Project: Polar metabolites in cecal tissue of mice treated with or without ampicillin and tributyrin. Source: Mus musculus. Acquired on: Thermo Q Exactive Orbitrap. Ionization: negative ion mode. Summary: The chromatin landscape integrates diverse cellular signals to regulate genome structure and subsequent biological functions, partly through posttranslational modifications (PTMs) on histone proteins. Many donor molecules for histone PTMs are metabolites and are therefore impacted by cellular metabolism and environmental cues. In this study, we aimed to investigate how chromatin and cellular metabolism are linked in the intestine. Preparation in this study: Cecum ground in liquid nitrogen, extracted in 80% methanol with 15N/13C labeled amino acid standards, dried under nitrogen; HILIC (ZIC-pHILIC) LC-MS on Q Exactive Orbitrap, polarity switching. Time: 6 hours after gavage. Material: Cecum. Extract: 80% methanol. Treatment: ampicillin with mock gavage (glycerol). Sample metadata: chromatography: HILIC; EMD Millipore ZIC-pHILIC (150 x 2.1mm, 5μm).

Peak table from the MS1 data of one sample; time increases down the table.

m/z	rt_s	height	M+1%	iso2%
320.883	1134	7.8e4	-	-
182.931	1134	6.8e4	-	-
260.880	1134	5.2e4	-	-
470.834	1134	1.7e5	7	23
440.824	1134	1.7e5	7	20
442.839	1134	1.6e5	7	23
508.811	1134	9.3e4	9	21
510.827	1134	9.3e4	7	19
472.850	1134	8.6e4	-	-
500.845	1134	7.5e4	-	-
622.783	1134	7.4e4	-	-
592.773	1134	5.0e4	-	-
236.939	1136	5.0e5	-	-
264.934	1136	4.7e5	-	-
272.901	1136	2.1e5	-	-
113.024	1136	1.6e5	-	-
280.989	1136	1.1e5	-	-
386.872	1136	1.1e5	-	-
259.007	1136	7.0e4	-	-
68.996	1136	6.9e4	-	-
92.007	1136	6.4e4	-	-
328.867	1136	5.7e4	-	-
454.861	1136	2.0e5	7	15
538.822	1136	1.4e5	9	22
484.871	1136	1.1e5	7	-
606.809	1136	1.1e5	10	21
480.816	1136	7.9e4	-	-
478.801	1136	7.6e4	-	-
578.815	1136	6.0e4	11	25
576.799	1136	5.9e4	-	-
546.788	1136	5.9e4	-	-
674.797	1136	5.2e4	-	-
274.916	1138	3.9e5	-	-
304.927	1138	2.3e5	-	-
332.922	1138	2.3e5	-	-
112.946	1138	1.3e5	-	-
358.878	1138	1.1e5	-	-
244.906	1138	8.4e4	-	-
400.909	1138	8.3e4	-	-
208.927	1138	5.3e4	-	-
388.888	1138	5.0e4	-	-
522.848	1138	1.9e5	10	14
590.835	1138	1.6e5	8	16
464.842	1138	1.3e5	5	13
494.853	1138	1.2e5	8	16
492.837	1138	1.2e5	8	14
462.827	1138	1.1e5	6	14
456.876	1138	1.1e5	7	16
562.841	1138	9.0e4	10	20
532.830	1138	7.7e4	-	-
530.814	1138	7.3e4	8	13
552.858	1138	7.1e4	-	-
502.819	1138	4.9e4	-	-
72.997	1140	2.8e5	-	-
658.823	1140	8.6e4	9	18
560.825	1140	8.0e4	-	-
628.812	1140	5.1e4	-	-
598.802	1140	5.1e4	-	-
438.886	1141	2.1e5	8	10
370.899	1141	2.0e5	-	-
340.888	1141	1.8e5	-	-
342.904	1141	1.7e5	-	-
102.957	1141	1.6e5	-	-
88.041	1141	1.4e5	-	-
115.040	1141	1.1e5	-	-
312.893	1141	8.8e4	-	-
372.914	1141	8.3e4	-	-
408.875	1141	8.0e4	-	-
410.891	1141	5.8e4	-	-
506.874	1142	2.9e5	8	7
574.861	1142	2.4e5	9	7
478.879	1142	2.0e5	8	-
468.897	1142	1.8e5	8	-
448.868	1142	1.8e5	6	6
476.863	1142	1.7e5	7	7
446.853	1142	1.6e5	6	7
440.902	1142	1.5e5	8	-
546.867	1142	1.4e5	-	-
536.884	1142	1.3e5	9	-
516.856	1142	1.1e5	9	7
514.840	1142	1.1e5	11	7
612.838	1142	7.8e4	12	-
486.845	1142	7.1e4	-	-
508.890	1142	6.7e4	-	-
554.833	1142	5.6e4	-	-
552.817	1142	5.1e4	15	-
80.012	1143	3.1e5	-	-
113.025	1143	2.2e5	-	-
72.997	1143	2.2e5	-	-
164.957	1143	2.1e5	-	-
68.996	1143	9.7e4	-	-
317.951	1143	7.9e4	-	-
124.983	1143	6.3e4	-	-
380.880	1143	5.8e4	-	-
154.982	1143	5.4e4	-	-
544.851	1144	1.4e5	11	-
642.849	1144	1.2e5	13	9
614.855	1144	7.8e4	-	-
582.828	1144	7.7e4	12	-
584.844	1144	7.1e4	-	-
710.837	1144	6.8e4	9	7
484.830	1144	5.0e4	-	-
128.981	1145	2.8e5	-	-
356.940	1145	2.8e5	-	-
258.991	1145	9.3e4	-	-
287.941	1145	7.5e4	-	-
104.954	1145	7.0e4	-	-
289.956	1145	6.7e4	-	-
354.925	1147	4.6e5	8	-
122.968	1147	3.6e5	-	-
150.962	1147	3.5e5	-	-
188.939	1147	3.1e5	-	-
112.947	1147	1.7e5	-	-
394.917	1147	1.4e5	-	-
392.901	1147	1.4e5	-	-
122.025	1147	1.3e5	-	-
364.907	1147	1.2e5	-	-
422.912	1147	1.1e5	-	-
103.040	1147	9.9e4	-	-
206.950	1147	9.6e4	-	-
424.928	1147	9.2e4	-	-
86.995	1147	7.8e4	-	-
112.830	1147	5.9e4	-	-
334.896	1147	5.0e4	-	-
452.923	1148	4.5e5	9	3
558.887	1148	4.4e5	9	-
462.905	1148	4.0e5	7	3
520.910	1148	2.9e5	10	-
470.871	1148	1.3e5	6	-
256.927	1149	5.0e5	-	-
324.914	1149	4.8e5	-	-
326.930	1149	4.8e5	-	-
296.919	1149	3.0e5	-	-
384.935	1149	2.9e5	-	-
153.982	1149	1.0e5	-	-
294.903	1149	9.2e4	-	-
144.975	1149	8.7e4	-	-
362.891	1149	8.1e4	-	-
460.889	1149	3.6e5	7	-
530.893	1149	2.6e5	8	4
528.877	1149	2.5e5	10	-
500.882	1149	2.1e5	6	3
626.875	1149	2.1e5	11	3
498.866	1149	1.9e5	7	-
492.916	1149	1.7e5	9	4
566.854	1149	1.3e5	14	-
596.864	1149	1.3e5	15	-
598.880	1149	1.3e5	9	-
568.870	1149	1.2e5	9	-
694.863	1149	9.8e4	12	6
468.856	1149	9.3e4	9	-
538.859	1149	9.2e4	7	-
536.843	1149	8.6e4	-	-
664.852	1149	6.9e4	21	-
588.898	1149	6.4e4	11	-
634.841	1149	6.3e4	-	-
666.868	1149	5.9e4	9	-
606.847	1149	5.5e4	10	-
604.831	1149	5.3e4	27	-
636.857	1149	5.3e4	-	-
228.932	1151	1.8e5	-	-
762.850	1151	5.1e4	-	-
112.052	1153	5.1e5	-	-
162.960	1153	2.5e5	-	-
168.973	1153	2.3e5	-	-
113.025	1153	2.2e5	-	-
213.086	1153	2.0e5	-	-
140.978	1153	1.2e5	-	-
166.957	1153	1.1e5	-	-
184.968	1153	8.0e4	-	-
157.012	1153	6.3e4	-	-
220.954	1153	5.7e4	-	-
226.966	1153	5.5e4	-	-
142.051	1153	5.3e4	-	-
153.112	1155	9.6e4	-	-
130.087	1159	6.1e4	-	-
106.041	1166	2.2e5	-	-
107.036	1166	9.0e4	-	-
131.083	1168	1.2e5	-	-
145.014	1174	6.1e4	-	-
183.113	1176	2.0e5	-	-
241.092	1176	1.8e5	-	-
131.083	1176	1.7e5	-	-
103.040	1176	1.0e5	-	-
174.108	1178	1.2e5	-	-
170.021	1178	1.1e5	-	-
175.025	1178	8.7e4	-	-
129.019	1180	2.8e5	-	-
133.014	1180	1.0e5	-	-
85.030	1180	1.0e5	-	-
195.051	1182	2.0e5	-	-
111.009	1182	1.9e5	8	-
323.146	1182	5.7e4	-	-
338.989	1182	5.7e4	-	-
601.010	1182	2.0e5	18	7
622.992	1182	1.4e5	18	5
147.030	1186	1.4e5	7	-
72.998	1190	9.4e4	-	-
101.025	1192	2.3e5	7	-
62.997	1192	1.5e5	-	-
